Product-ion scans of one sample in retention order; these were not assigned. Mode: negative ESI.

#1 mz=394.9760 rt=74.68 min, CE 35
331.1015/1.00
348.2618/0.02
377.2833/0.04

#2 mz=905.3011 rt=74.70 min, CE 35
338.9481/0.02
353.1512/0.02
531.5819/0.02
875.6901/0.16
876.3036/0.50
887.5244/0.36
888.3124/1.00

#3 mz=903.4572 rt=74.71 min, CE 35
519.3077/0.19
644.7051/0.08
719.8083/0.28
724.4872/0.16
731.4018/0.11
778.4880/0.44
787.5980/0.09
801.3754/0.17
815.3848/0.22
819.6752/0.09
839.9050/0.42
840.6297/0.46
844.3963/0.36
856.5436/0.25
857.7247/0.99
859.6246/0.24
866.3459/0.13
873.2731/0.13
885.2814/1.00
901.2430/0.24

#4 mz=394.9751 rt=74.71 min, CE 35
331.0696/1.00
351.1867/0.02

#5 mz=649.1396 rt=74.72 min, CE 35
255.0293/0.03
287.0048/0.05
305.1815/0.04
311.6718/0.04
341.1634/0.03
475.9789/0.16
522.3386/0.04
542.1945/0.03
559.3891/0.08
562.1308/0.03
566.0792/0.04
581.8023/0.04
587.4214/0.04
590.3997/0.09
603.1987/0.04
604.2422/0.10
605.0308/0.13
606.2370/1.00
618.1844/0.05
622.7198/0.03
631.3565/0.09
632.6691/0.06

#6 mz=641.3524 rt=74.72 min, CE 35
211.2145/0.03
311.0811/0.03
387.4404/0.07
429.2904/0.02
447.2414/0.03
467.5119/0.02
479.3152/0.02
579.2208/0.02
595.3060/0.02
597.5219/0.08
609.4828/0.03
623.4171/1.00

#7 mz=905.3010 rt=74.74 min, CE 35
353.2414/0.05
700.3719/0.03
875.2770/0.10
876.3504/0.60
886.1566/0.04
887.3997/0.20
888.4101/1.00

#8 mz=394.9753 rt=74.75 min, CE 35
311.1565/0.02
331.0067/1.00

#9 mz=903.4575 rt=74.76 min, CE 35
352.0216/0.12
448.4041/0.23
473.5367/0.19
528.4556/0.13
581.4666/0.16
606.5533/0.08
647.5042/0.24
671.2492/0.12
709.3411/0.16
723.9169/0.43
741.2214/0.13
788.9842/0.14
840.5496/0.22
857.1182/0.20
857.9910/0.39
859.2868/0.22
865.0466/0.15
867.3251/0.18
873.1660/0.16
884.5137/0.52
885.4242/1.00
903.4510/0.09

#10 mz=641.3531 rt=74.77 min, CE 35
211.0819/0.02
387.4240/0.04
405.3694/0.02
527.5007/0.02
545.3482/0.04
565.5737/0.02
597.4056/0.05
605.3311/0.03
609.2416/0.02
623.4966/1.00

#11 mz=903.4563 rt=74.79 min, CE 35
301.1636/0.19
441.4169/0.15
500.4370/0.19
527.2233/0.19
589.9030/0.11
633.3808/0.39
648.3375/0.15
675.8648/0.52
705.1968/0.19
711.5259/0.23
727.2698/0.12
741.1500/0.54
751.4936/0.18
768.0324/0.09
795.1041/0.46
840.6602/0.42
841.5142/0.13
857.2194/0.55
861.5710/0.93
873.6640/0.50
885.4837/1.00
886.3837/0.12

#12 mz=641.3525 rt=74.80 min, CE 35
211.2376/0.03
545.3043/0.04
565.7903/0.02
594.9960/0.04
597.3249/0.05
605.0911/0.04
609.3961/0.07
623.3886/1.00
624.1004/0.04

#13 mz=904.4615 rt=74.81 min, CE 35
343.9521/0.04
367.4193/0.11
414.4029/0.11
506.5520/0.16
546.3003/0.07
573.7106/0.15
602.6948/0.08
605.2310/0.07
665.4610/0.10
675.6381/0.06
707.1594/0.13
719.6918/0.08
773.6115/0.07
784.2952/0.05
805.8193/0.06
814.5857/0.09
820.2108/0.16
843.6307/0.09
857.9695/0.27
867.8292/0.04
886.1739/1.00
890.6259/0.05

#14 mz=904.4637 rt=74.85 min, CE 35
473.4609/0.28
596.4016/0.26
618.2396/0.36
644.3823/0.32
679.3182/0.43
708.2021/0.17
710.0624/0.47
724.6456/0.29
751.4813/0.53
794.9595/0.21
802.4166/0.15
823.0993/0.46
835.9068/0.19
837.0522/0.55
846.5536/0.24
857.9076/0.52
873.4167/0.62
874.6788/0.20
878.5551/0.19
886.1556/1.00
887.6148/0.39
902.2703/0.14

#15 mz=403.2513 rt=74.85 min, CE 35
156.8231/0.02
232.9792/0.03
257.2489/0.02
273.3199/0.02
275.1038/0.02
288.2194/0.03
299.1566/0.03
311.3661/0.02
313.3782/0.03
339.3154/0.48
341.0696/0.06
343.2301/0.03
357.2054/1.00
358.0900/0.02
358.9740/0.03
376.3199/0.04
385.3293/0.24
388.2118/0.06

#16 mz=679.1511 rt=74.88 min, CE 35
437.1400/0.02
619.2786/0.02
623.3392/0.08
635.2968/1.00
641.1671/0.02
642.3174/0.03
643.6301/0.03
660.8306/0.03

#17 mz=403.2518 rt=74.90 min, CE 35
201.1494/0.02
220.9848/0.05
245.2722/0.03
264.1897/0.02
274.8959/0.06
289.2046/0.02
317.0411/0.02
319.1777/0.05
323.3746/0.03
329.0704/0.02
339.2974/0.54
341.2128/0.05
357.1197/1.00
358.0761/0.04
359.1028/0.10
367.0570/0.06
375.3131/0.06
376.9091/0.02
382.9680/0.03
385.3465/0.24
388.1045/0.05
389.3846/0.02

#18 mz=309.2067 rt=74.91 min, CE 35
171.0500/0.19
183.0650/0.02
197.1645/0.03
201.1824/0.07
209.1097/0.06
263.2030/0.02
265.0310/0.03
273.2891/0.07
281.2415/0.04
291.2315/1.00

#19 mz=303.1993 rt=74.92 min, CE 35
275.1214/0.03
285.2238/1.00
287.2181/0.03

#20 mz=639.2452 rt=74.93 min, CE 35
531.0783/0.25
563.4211/0.81
595.4058/0.59
607.3797/1.00
621.4680/0.02

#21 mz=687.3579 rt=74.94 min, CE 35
255.3193/0.71
280.2939/0.90
327.2004/0.30
391.3029/0.15
461.0338/0.26
539.1780/0.36
563.2244/0.23
591.4523/0.19
593.5379/0.17
630.7552/0.17
640.6989/0.36
643.2767/1.00
650.8781/0.26
651.7087/0.31
655.3606/0.92
658.6963/0.19
663.4348/0.36
664.9649/0.18
667.0580/0.29
669.4416/0.26
671.7227/0.16
677.6500/0.45

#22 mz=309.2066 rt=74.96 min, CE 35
171.1271/0.16
201.1234/0.06
209.1458/0.03
247.2359/0.03
265.1175/0.02
273.2139/0.08
291.2090/1.00

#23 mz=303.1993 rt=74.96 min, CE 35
275.1222/0.03
285.2383/1.00
287.2074/0.03

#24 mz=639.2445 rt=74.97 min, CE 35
430.4612/0.03
531.0640/0.17
535.4261/0.02
563.3594/0.89
595.3980/0.70
607.3287/1.00

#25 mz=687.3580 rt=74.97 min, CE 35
255.1638/0.17
279.3031/1.00
373.0999/0.15
390.4515/0.14
425.0206/0.13
429.7430/0.13
479.2051/0.13
502.5010/0.12
588.4249/0.20
603.2570/0.11
616.3117/0.11
625.9357/0.13
630.0712/0.13
637.3384/0.19
641.0468/0.82
641.7192/0.18
645.8887/0.11
655.0969/0.20
656.3373/0.16
658.3956/0.08
659.6851/0.10
669.2608/0.21

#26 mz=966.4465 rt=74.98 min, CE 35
392.2640/0.06
410.2912/0.07
460.4946/0.08
478.5031/0.08
528.3990/0.06
595.0887/0.07
716.3782/0.13
734.5317/0.12
754.7172/0.07
768.3388/0.11
804.4079/0.23
822.3526/0.14
835.6884/0.06
840.4958/0.17
847.4954/0.34
879.6309/0.24
890.3037/0.06
891.2542/0.10
904.5411/0.63
919.7844/0.16
922.6508/0.52
948.5364/1.00

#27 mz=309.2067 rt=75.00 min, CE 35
171.0739/0.17
201.0984/0.08
273.2774/0.06
291.2485/1.00

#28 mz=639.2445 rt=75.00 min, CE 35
519.3498/0.03
531.0726/0.11
563.3222/0.81
595.3323/0.58
607.2471/1.00

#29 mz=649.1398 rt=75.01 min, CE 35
439.6954/0.03
448.2498/0.04
503.5007/0.05
518.6170/0.04
534.2709/0.06
546.3999/0.02
563.6017/0.02
575.4384/0.06
602.5419/0.04
605.2110/1.00
607.4514/0.02
612.3618/0.02
617.1379/0.03
630.5790/0.05
632.7288/0.03

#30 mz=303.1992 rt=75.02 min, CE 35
275.1109/0.04
285.2214/1.00
287.2841/0.02

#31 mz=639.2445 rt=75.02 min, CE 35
520.1489/0.02
532.1242/0.03
563.3593/0.52
564.3428/0.86
595.3340/0.44
596.3467/0.52
607.2827/0.68
608.3262/1.00

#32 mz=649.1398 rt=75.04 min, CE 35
210.0794/0.02
341.2834/0.02
508.2193/0.02
509.3714/0.02
602.3583/0.03
603.1102/0.05
605.2827/1.00
612.2853/0.02
617.4824/0.02
630.6940/0.04
631.3849/0.03

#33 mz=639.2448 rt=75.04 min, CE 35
520.2767/0.04
563.3393/0.44
564.3692/0.82
595.4514/0.52
596.4496/0.55
607.2831/0.67
608.4015/1.00

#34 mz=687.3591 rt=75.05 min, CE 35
220.9331/0.15
256.2433/0.24
279.2925/0.70
280.1857/0.75
280.8034/0.18
424.3101/0.17
437.1837/0.31
453.0038/0.14
518.0656/0.31
545.2565/0.16
587.0862/0.71
598.4418/0.15
599.4866/0.68
611.3177/0.38
622.9918/0.47
625.1963/0.39
643.3322/0.34
651.5434/0.58
655.9507/0.22
665.3936/0.20
669.1902/1.00
684.7415/0.17

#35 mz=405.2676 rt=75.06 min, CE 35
313.1721/0.03
321.1614/0.05
341.3372/0.26
359.2330/1.00
361.1343/0.05
387.4383/0.22

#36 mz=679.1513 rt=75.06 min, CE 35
293.1578/0.03
505.5716/0.02
506.2359/0.02
602.3553/0.02
603.3727/0.04
611.9418/0.02
623.4680/0.15
624.5104/0.13
625.6323/0.03
635.2609/1.00
640.3871/0.03
641.6824/0.06
642.4170/0.05
643.5021/0.02
660.5689/0.04

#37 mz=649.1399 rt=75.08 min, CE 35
339.2219/0.02
383.0995/0.02
401.1761/0.02
402.4288/0.03
404.2442/0.03
474.5273/0.04
491.5671/0.06
500.8530/0.05
567.4123/0.02
570.0997/0.02
574.2072/0.04
587.1436/0.03
587.7853/0.02
603.2354/0.04
605.1788/1.00
605.8081/0.03
625.8031/0.03
630.8240/0.07
632.1245/0.04

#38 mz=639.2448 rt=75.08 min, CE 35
520.3808/0.04
563.3566/0.58
564.3597/0.85
595.3414/0.42
596.4061/0.57
607.3048/0.64
608.4080/1.00

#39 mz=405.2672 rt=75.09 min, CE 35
341.3323/0.35
359.3312/1.00
361.1768/0.08
387.3087/0.17

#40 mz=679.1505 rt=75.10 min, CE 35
563.1187/0.04
598.2910/0.05
599.6597/0.03
603.3990/0.02
616.1916/0.03
623.4495/0.20
624.5428/0.20
632.5196/0.02
635.2115/1.00
640.8923/0.03
641.8796/0.07
642.5329/0.07
643.4496/0.04
661.7818/0.03

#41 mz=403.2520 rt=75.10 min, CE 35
205.0953/0.03
219.1283/0.06
239.2563/0.03
248.1435/0.03
259.2233/0.02
305.0079/0.03
309.0821/0.02
317.3726/0.03
327.2281/0.03
339.3111/0.56
357.1995/1.00
359.3820/0.10
366.8758/0.07
371.1002/0.04
375.0398/0.07
376.0500/0.03
382.9923/0.04
385.2901/0.41
394.1109/0.06

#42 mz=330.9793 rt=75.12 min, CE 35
181.0360/0.06
234.9780/0.03
285.0155/0.05
287.2161/0.03
303.1928/0.13
312.2112/0.04
313.2709/1.00
315.3506/0.04

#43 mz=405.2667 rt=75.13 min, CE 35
341.3053/0.25
359.3156/1.00
361.2744/0.06
369.4498/0.04
377.3047/0.02
387.4172/0.21

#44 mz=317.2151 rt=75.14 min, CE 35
289.1968/0.13
299.2325/1.00

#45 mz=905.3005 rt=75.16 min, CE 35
675.2406/0.03
769.3576/0.03
875.3039/0.39
887.3140/1.00

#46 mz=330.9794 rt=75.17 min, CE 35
181.0860/0.03
285.1406/0.13
287.0605/0.05
295.3241/0.03
303.1411/0.16
313.1676/1.00
313.9663/0.03
315.2534/0.04

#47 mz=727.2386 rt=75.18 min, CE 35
256.1263/0.08
311.1943/0.08
340.3362/0.07
341.2606/0.13
353.1868/0.07
371.1125/0.15
395.3131/0.23
457.2034/0.10
501.1633/1.00
515.3502/0.11
519.2479/0.18
533.3279/0.14
537.2936/0.08
551.2531/1.00
666.7021/0.05
680.4158/0.10
681.6802/0.10
682.9648/0.15
696.1956/0.08
704.0695/0.08
708.4581/0.07
709.4109/0.12

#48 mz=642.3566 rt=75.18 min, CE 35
211.2344/0.04
388.4797/0.04
546.4239/0.06
566.3727/0.08
598.2072/0.13
598.9368/0.03
605.5693/0.02
606.7303/0.02
608.3995/0.04
609.9210/0.09
610.5629/0.04
623.4100/0.07
624.4345/1.00

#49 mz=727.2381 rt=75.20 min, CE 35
295.2464/0.05
309.1164/0.04
353.2018/0.10
371.1368/0.14
395.1651/0.11
409.0981/0.07
415.1919/0.04
457.1786/0.06
489.3870/0.05
501.2718/1.00
515.2826/0.15
519.3482/0.20
533.2882/0.10
537.2551/0.11
551.1971/0.72
643.2943/0.03
666.3823/0.04
680.3762/0.06
681.0961/0.04
683.4008/0.07
708.3407/0.05
709.3820/0.18

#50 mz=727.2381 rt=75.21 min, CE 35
339.1686/0.04
340.2601/0.04
341.1591/0.12
353.2341/0.11
354.4026/0.03
371.1329/0.10
395.2051/0.19
409.2246/0.04
417.3037/0.03
457.3291/0.06
501.2100/1.00
502.1999/0.27
515.2379/0.11
519.2708/0.13
533.3533/0.16
537.4045/0.15
551.2629/0.91
552.3959/0.26
683.3764/0.09
684.2539/0.06
709.2797/0.14
710.4406/0.06

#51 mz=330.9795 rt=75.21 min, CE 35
99.0496/0.03
118.9960/0.05
139.1565/0.04
180.8769/0.13
195.0629/0.04
197.0112/0.09
204.8575/0.05
229.1652/0.06
235.1184/0.15
246.9955/0.05
259.1617/0.06
273.2870/0.07
274.8234/0.05
285.1966/0.82
286.9030/0.48
289.0701/0.04
294.2907/0.06
295.3038/0.19
300.0070/0.04
301.3558/0.03
303.0959/0.66
312.7812/1.00

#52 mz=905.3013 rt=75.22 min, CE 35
353.2702/0.04
869.4391/0.02
875.3085/0.58
886.1321/0.05
887.3260/1.00

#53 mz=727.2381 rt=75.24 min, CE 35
295.1230/0.04
309.2839/0.07
311.1972/0.04
341.1850/0.06
351.2390/0.04
353.3103/0.11
355.2948/0.05
371.2428/0.15
395.3029/0.15
409.2242/0.05
457.3570/0.04
489.2816/0.08
501.2747/0.95
503.2866/0.05
515.2991/0.13
519.3397/0.17
533.3054/0.09
537.3167/0.13
551.2360/1.00
666.6495/0.03
683.2643/0.12
709.2415/0.17

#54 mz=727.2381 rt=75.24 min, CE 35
311.1652/0.04
341.3700/0.11
353.1641/0.08
355.3562/0.05
371.2146/0.09
395.2456/0.16
457.2997/0.05
489.4191/0.05
501.2498/1.00
502.3233/0.26
503.3456/0.05
515.1850/0.09
516.2139/0.04
519.3124/0.19
533.3213/0.11
534.3045/0.05
537.2783/0.11
551.2607/0.78
552.3586/0.23
683.4042/0.11
709.2787/0.13
710.1751/0.05

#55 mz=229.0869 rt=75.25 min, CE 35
173.9910/1.00
214.1109/0.04

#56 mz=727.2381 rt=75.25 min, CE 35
341.1148/0.10
342.2152/0.06
353.3821/0.10
371.3152/0.13
372.2419/0.06
395.2467/0.06
396.2809/0.08
490.1371/0.07
501.2500/0.39
502.2791/1.00
503.2949/0.16
516.2831/0.09
519.2359/0.08
520.2402/0.29
534.2941/0.12
538.3245/0.18
551.3259/0.40
552.3174/0.91
553.3093/0.22
684.2548/0.24
693.3376/0.08
710.2732/0.21

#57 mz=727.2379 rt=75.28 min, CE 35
297.1416/0.06
341.1213/0.10
353.1735/0.11
371.2538/0.15
395.2593/0.12
396.1365/0.05
409.0740/0.05
457.2402/0.08
489.3078/0.08
501.2248/1.00
502.2234/0.26
515.1945/0.12
519.2575/0.19
520.3286/0.07
533.2766/0.08
537.3029/0.12
538.2770/0.06
551.2238/0.84
552.1976/0.21
683.3364/0.09
684.4319/0.05
709.3304/0.18

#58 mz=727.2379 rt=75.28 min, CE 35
327.2029/0.05
341.1359/0.05
342.2570/0.10
353.3451/0.07
354.2184/0.14
371.3047/0.07
372.1187/0.12
395.1626/0.06
396.1931/0.15
501.2030/0.42
502.2442/1.00
503.2447/0.13
516.3453/0.10
519.3326/0.07
520.2994/0.12
534.2790/0.08
538.2957/0.09
551.3181/0.27
552.2565/0.75
553.2619/0.15
684.3837/0.26
710.3822/0.12

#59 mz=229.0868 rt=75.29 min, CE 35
173.9828/1.00
214.0166/0.04

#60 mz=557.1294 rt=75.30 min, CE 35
308.2328/0.03
349.0825/0.02
405.0071/0.04
431.4283/0.02
470.8970/0.05
495.1641/0.04
511.3236/0.10
513.2833/1.00
521.3651/0.03
539.4717/0.03

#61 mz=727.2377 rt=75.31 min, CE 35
341.1470/0.12
342.1154/0.10
353.2024/0.08
371.4239/0.07
372.3353/0.07
395.2173/0.10
396.1882/0.12
458.3676/0.09
490.3127/0.07
501.2233/0.39
502.2603/1.00
503.2407/0.26
519.1987/0.07
520.3063/0.22
533.3813/0.06
534.2533/0.14
538.3629/0.10
551.2546/0.25
552.3067/0.63
553.3623/0.16
684.3779/0.16
710.2899/0.16

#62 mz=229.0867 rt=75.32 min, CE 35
173.9722/1.00
214.0426/0.04

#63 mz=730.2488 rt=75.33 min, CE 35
308.1859/0.13
340.1127/0.15
354.1199/0.15
360.3491/0.14
397.3255/0.25
411.2281/0.26
459.1306/0.21
502.3680/0.49
503.4055/0.55
504.3023/0.68
516.0569/0.16
517.3766/0.22
521.1832/0.32
522.3799/0.21
548.4998/0.14
552.0657/0.24
553.2668/0.46
554.3445/1.00
684.0533/0.15
686.2740/0.42
712.3923/0.28
714.6448/0.21

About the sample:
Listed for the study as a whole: Petroselinum crispum, blank sample
Acquired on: LTQ-FT (Thermo Fisher Scientific)
Sample: organism: Petroselinum crispum; treatment: cultivation shelf grown, 34S labeled; tissue: shoot; cultivar: Paramount
Study: LC-MS analysis of parsley
